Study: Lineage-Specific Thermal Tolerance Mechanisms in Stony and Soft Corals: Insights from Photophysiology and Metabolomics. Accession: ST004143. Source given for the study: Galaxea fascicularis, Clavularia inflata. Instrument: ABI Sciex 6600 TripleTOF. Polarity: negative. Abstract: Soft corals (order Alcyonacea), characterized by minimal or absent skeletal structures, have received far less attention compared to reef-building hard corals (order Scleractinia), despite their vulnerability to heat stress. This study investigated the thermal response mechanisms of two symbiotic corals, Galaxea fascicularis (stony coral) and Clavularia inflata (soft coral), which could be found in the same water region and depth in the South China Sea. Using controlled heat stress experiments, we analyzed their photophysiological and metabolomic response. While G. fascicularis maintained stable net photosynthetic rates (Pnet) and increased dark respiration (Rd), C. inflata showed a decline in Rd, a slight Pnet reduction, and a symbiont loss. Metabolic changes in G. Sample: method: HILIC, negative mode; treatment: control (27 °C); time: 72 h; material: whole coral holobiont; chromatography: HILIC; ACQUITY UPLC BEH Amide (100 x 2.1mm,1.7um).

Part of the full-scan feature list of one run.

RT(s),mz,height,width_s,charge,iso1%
363,693.4322,5.8e3,4,-,-
363,662.9024,2.2e4,2,-,-
363,810.8762,1.9e4,3,-,-
363,728.8759,1.8e4,4,-,-
363,227.0637,1.7e4,6,-,-
363,850.8729,9.9e3,2,-,-
363,768.8693,9.7e3,2,-,-
363,916.8385,7.0e3,2,-,-
363,486.9703,4.0e3,2,-,-
363,391.0694,3.8e3,2,-,-
363,119.0166,2.7e3,2,-,-
364,580.9012,2.1e4,3,-,-
364,646.8741,2.0e4,3,-,-
364,564.8697,1.9e4,3,-,-
364,686.8656,1.1e4,2,-,-
364,604.8632,9.2e3,3,-,-
364,670.8330,7.8e3,2,-,-
364,752.8379,7.4e3,3,-,-
364,413.0500,7.3e3,4,-,-
364,792.8292,5.8e3,2,-,-
364,776.7982,4.7e3,2,-,-
364,874.8370,4.3e3,3,-,-
364,470.9952,4.3e3,3,-,-
364,661.0375,2.9e3,4,-,-
364,601.0174,2.6e3,2,-,-
364,405.0205,2.4e3,4,-,-
364,370.9788,2.1e3,2,-,-
364,284.0310,2.0e3,4,-,-
365,458.9058,2.8e4,4,-,-
365,164.9773,1.9e4,5,-,-
365,498.8996,1.8e4,4,-,-
365,588.8312,1.2e4,3,-,-
365,522.8603,1.1e4,3,-,-
365,628.8232,5.8e3,4,-,-
365,331.0479,4.9e3,5,-,-
365,323.0183,3.4e3,4,-,-
365,800.7566,2.7e3,2,-,-
365,816.7922,2.3e3,2,-,-
365,176.9825,2.1e3,6,-,-
365,1070.7254,1.8e3,3,-,-
